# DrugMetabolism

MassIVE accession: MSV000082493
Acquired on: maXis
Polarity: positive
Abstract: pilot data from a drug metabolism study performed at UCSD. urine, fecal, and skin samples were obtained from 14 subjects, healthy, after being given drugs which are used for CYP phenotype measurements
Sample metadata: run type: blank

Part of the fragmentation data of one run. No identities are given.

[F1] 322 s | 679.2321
287.2868	2
337.1059	46
338.1043	13
364.8188	2
365.0241	2
365.1365	100
366.1393	21
477.2433	2
507.4144	2
675.4578	2

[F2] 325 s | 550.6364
223.0609	9
337.1042	11
338.1071	3
355.0647	4
430.0983	3
438.9458	3
521.2168	3
528.4245	3
534.0775	3
550.6303	100

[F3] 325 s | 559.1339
101.0695	5
133.0769	5
166.0763	5
223.0631	4
297.1243	4
302.0505	6
337.1055	6
373.0945	5
555.1547	4
559.1305	100

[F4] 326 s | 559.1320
223.0582	2
225.0562	2
297.0840	1
300.0651	1
337.0974	1
357.0711	4
372.1011	2
373.1041	3
374.1020	2
559.1324	100

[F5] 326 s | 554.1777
223.0650	41
225.0439	33
281.0544	31
297.0858	27
355.0690	70
356.0692	32
371.1017	71
550.6245	31
551.6333	100
552.6333	24

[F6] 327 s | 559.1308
193.1186	6
223.0659	5
281.0476	5
299.0814	10
355.0760	7
393.0203	5
395.2269	5
483.2554	4
556.2821	5
559.1320	100

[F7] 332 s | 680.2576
185.1128	2
226.0796	2
337.1050	63
338.1019	9
339.1143	2
365.0775	2
365.1372	100
366.1423	24
367.1477	3
678.4586	2

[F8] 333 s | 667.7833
175.1322	28
247.8195	22
295.1055	20
300.0792	20
302.2065	19
337.1078	31
351.2292	28
445.3231	20
664.4841	24
667.7825	100

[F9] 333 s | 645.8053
101.0892	14
117.0860	26
136.1062	10
138.0108	8
166.1264	19
195.1508	22
337.1031	100
392.2715	8
485.3697	10
643.5838	34

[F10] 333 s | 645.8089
87.0388	10
117.0905	14
137.1057	7
157.1131	7
171.0139	5
175.1323	14
204.1512	7
337.1091	100
413.3551	5
585.1703	5

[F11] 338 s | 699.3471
107.0238	10
117.0878	23
165.1689	10
313.0666	10
324.1823	12
337.1048	100
338.1098	21
339.1123	9
401.2993	10
697.5581	13

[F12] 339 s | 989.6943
115.0719	5
117.0827	5
186.1398	6
337.1058	6
338.1147	5
363.3201	4
763.7836	6
985.6972	7
985.7549	4
989.6821	100

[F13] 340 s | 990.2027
101.0878	43
163.0762	36
215.1595	39
407.3058	42
564.3804	71
861.6813	38
868.9292	43
979.4639	39
988.2085	60
988.6858	100

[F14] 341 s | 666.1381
108.0822	85
117.0885	70
286.1895	66
337.1018	100
365.1467	74
376.7736	77
503.8214	83
519.3510	66
663.5359	64
663.5865	68

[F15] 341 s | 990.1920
337.1061	9
389.2574	4
428.8469	3
911.6405	4
986.7019	3
987.2138	6
987.5942	4
987.7358	3
988.2118	4
990.1829	100

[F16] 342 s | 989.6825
186.1134	5
233.0769	6
337.1122	14
365.1432	9
621.4094	6
737.5057	4
756.1123	6
987.1973	7
987.7079	8
989.6836	100

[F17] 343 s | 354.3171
117.0656	10
131.0839	14
147.0812	10
296.2807	9
313.2956	28
331.3040	100
332.3072	28
333.3092	11
349.3182	11
354.3203	63

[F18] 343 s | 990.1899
117.0929	5
337.1059	8
389.2494	3
621.4238	3
853.5846	4
957.4688	3
971.0414	3
987.2174	5
988.6754	3
990.1887	100

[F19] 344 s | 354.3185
75.0190	12
95.0112	18
129.0682	13
131.0865	13
313.2870	18
331.3017	100
332.3070	21
345.3131	9
349.3100	16
354.3149	37

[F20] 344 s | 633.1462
173.0808	6
225.0426	8
253.1975	6
337.1107	6
357.0619	9
358.0841	8
371.1045	8
373.1007	7
629.4683	6
633.1491	100

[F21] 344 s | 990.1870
117.0854	3
274.7070	3
337.1094	3
338.1069	2
563.3786	4
737.5331	2
854.5830	3
987.7164	4
988.6746	4
990.1870	100

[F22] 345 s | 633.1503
223.0602	3
224.0670	2
299.0797	2
355.0699	4
356.0737	3
357.0691	3
371.1060	4
372.1010	3
373.0984	6
633.1479	100

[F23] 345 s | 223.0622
82.9416	12
91.0527	15
154.9580	9
155.9625	10
172.9560	16
177.9546	23
179.9622	14
200.9695	92
209.0066	31
223.0617	100

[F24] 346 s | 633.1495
233.1767	5
298.0683	5
337.0991	6
355.0631	5
356.0674	4
357.0697	7
371.0981	9
373.0981	20
631.4518	4
633.1506	100

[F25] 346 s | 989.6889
117.0867	2
337.1062	6
365.1268	2
592.9351	3
853.6103	3
969.6593	3
986.2180	4
987.2090	12
987.7067	10
989.6837	100

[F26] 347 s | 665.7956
117.0881	55
136.0564	44
175.1296	75
215.1519	47
247.8301	56
267.8502	33
337.1046	100
621.4082	40
663.2403	34
663.4510	53

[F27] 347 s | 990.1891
175.1272	2
337.1100	3
935.8284	2
982.7042	2
987.2219	7
987.7066	3
987.7643	3
988.2029	12
988.6744	4
990.1866	100

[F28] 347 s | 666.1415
117.0881	80
157.1231	76
337.1059	85
345.2629	55
380.2539	100
391.3048	58
409.2564	68
422.9644	54
663.4528	82
663.5379	59

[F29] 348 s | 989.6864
302.2109	3
337.1014	3
389.2546	3
737.4876	3
795.5518	2
854.5773	3
987.2003	9
987.2986	2
987.7209	10
989.6825	100

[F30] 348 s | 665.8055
175.1304	100
193.7721	72
215.1411	57
290.1600	57
291.2122	56
409.7646	57
495.2713	78
605.4376	63
643.5757	64
663.4577	63

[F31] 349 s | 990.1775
337.0915	3
910.6227	2
913.6579	3
974.6929	2
987.2072	8
987.5437	3
987.7095	7
988.1599	3
988.2071	5
990.1855	100

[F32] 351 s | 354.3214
77.0014	19
89.0356	11
117.0702	10
124.0809	15
163.0753	10
313.2844	28
331.3077	100
332.3085	34
350.3813	11
354.3199	42

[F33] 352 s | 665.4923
115.0733	45
117.0870	100
175.1299	43
215.1425	62
233.1721	47
365.1394	42
447.2948	82
607.3974	50
621.4159	49
663.4392	59

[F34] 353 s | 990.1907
117.0880	2
337.0971	2
592.4606	2
679.4794	2
771.0675	2
900.9746	2
987.2134	5
987.7115	8
988.2063	3
990.1909	100

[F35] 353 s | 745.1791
159.1368	11
175.1280	13
205.0874	11
273.1907	9
286.8547	11
365.1263	10
612.4207	11
697.4905	10
743.1906	12
745.1762	100

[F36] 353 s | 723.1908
99.0759	19
108.0784	44
115.0691	21
117.0893	50
137.1032	26
157.1193	21
166.1237	21
233.1709	22
337.1027	100
349.2619	16

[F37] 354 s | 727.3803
101.0911	11
117.0883	30
137.1028	12
175.1405	17
215.1474	10
233.1755	16
244.1635	13
337.1055	100
338.1099	12
725.4944	12

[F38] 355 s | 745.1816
117.0902	15
194.1077	15
300.0661	12
363.9114	9
468.3121	8
474.1612	9
583.4091	9
663.3871	9
739.8880	8
745.1727	100

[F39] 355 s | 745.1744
115.0708	15
175.1325	26
233.1117	9
331.2332	11
337.1008	14
365.1381	11
524.3376	10
719.4889	12
743.5062	10
745.1842	100

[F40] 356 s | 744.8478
99.0764	13
117.0903	10
157.1218	10
175.1316	15
280.7059	8
291.1107	7
337.1052	12
722.7090	8
741.5853	11
744.8429	100

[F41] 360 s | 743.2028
117.0863	33
175.1292	32
300.1987	28
365.2330	48
371.1002	26
380.2479	61
433.3011	33
467.3276	31
520.9921	29
741.5860	100

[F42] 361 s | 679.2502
306.2110	2
337.1031	57
338.1088	12
365.1356	100
366.1425	17
367.1415	3
662.6737	3
677.1196	3
677.4743	5
677.5481	2

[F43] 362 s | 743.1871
175.1314	100
233.1723	59
262.1920	65
306.2120	73
310.0774	58
337.1088	99
379.2349	70
496.3254	64
690.9731	65
741.5718	59

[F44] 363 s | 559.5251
278.2499	31
305.7062	33
337.1003	100
343.7677	35
417.2339	30
467.6655	33
530.6776	30
538.4537	34
557.2884	31
557.4205	45

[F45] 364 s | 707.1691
299.0617	15
337.1016	13
355.0685	7
359.0259	8
365.1401	100
366.1438	18
371.1047	9
372.1168	12
433.0901	10
707.1685	94

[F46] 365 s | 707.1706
223.0647	7
225.0550	8
253.0996	7
337.1029	12
365.1378	100
366.1395	35
448.1244	8
684.4136	7
705.5771	7
707.1723	79

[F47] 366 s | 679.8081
185.1122	3
305.8681	3
337.1049	50
338.1077	9
351.2209	3
365.1368	100
366.1382	22
496.3351	4
676.7898	5
677.1112	3

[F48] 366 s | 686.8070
117.0882	24
157.1054	14
244.1685	12
337.1068	27
338.1250	13
371.0998	27
483.3574	13
553.9587	19
675.2800	12
686.8043	100

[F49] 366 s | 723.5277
99.0762	33
108.0798	53
115.0734	42
117.0872	100
166.1232	35
175.1300	100
195.1446	23
204.1549	23
233.1746	38
291.2178	20

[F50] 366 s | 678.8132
267.1758	7
306.2108	4
337.1048	48
338.1038	8
365.1352	100
366.1428	15
367.1390	3
438.2793	5
503.3283	3
676.7769	4

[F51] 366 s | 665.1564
87.0393	22
108.0827	55
115.0759	22
117.0885	100
137.1052	40
157.1225	25
166.1242	27
175.1294	48
291.2157	26
663.4749	32

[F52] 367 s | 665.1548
99.0774	43
108.0819	43
117.0878	87
137.1031	48
175.1303	100
233.1775	48
291.2149	34
337.1046	39
425.3127	23
663.4619	40

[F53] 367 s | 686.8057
101.0898	7
115.9576	8
117.0874	26
166.1276	7
175.1295	19
337.1059	12
365.1364	8
437.8373	9
684.6157	8
686.7992	100

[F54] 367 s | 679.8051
117.0875	7
248.1711	4
337.1049	58
338.1028	12
365.1366	100
366.1411	27
367.1522	5
380.2509	3
389.2548	4
677.1199	6

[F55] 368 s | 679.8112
325.8911	3
337.1028	48
338.1077	12
365.1365	100
366.1393	27
367.1371	4
389.2459	3
447.3009	4
467.3028	5
677.4568	3

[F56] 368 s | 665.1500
81.0258	25
87.0379	47
99.0752	34
115.0726	74
117.0868	59
137.1069	42
175.1310	100
233.1707	28
291.2133	29
349.2578	28

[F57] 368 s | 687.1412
99.0780	8
117.0900	10
181.0149	7
273.1768	7
337.1062	9
380.7426	11
579.9153	8
668.8590	10
685.4347	15
687.1354	100

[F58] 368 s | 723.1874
99.0758	26
108.0821	69
117.0870	96
137.1051	27
175.1308	100
195.1485	40
204.1541	34
233.1761	47
262.1962	22
291.2154	22

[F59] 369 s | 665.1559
87.0367	17
108.0824	38
115.0710	18
117.0865	100
137.1027	25
166.1262	18
175.1306	49
233.1744	30
337.1110	20
663.4637	27

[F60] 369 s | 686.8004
87.0395	8
108.0800	13
115.0719	12
117.0865	15
137.1038	6
186.1179	6
337.1059	8
389.2398	7
525.8615	7
686.7999	100
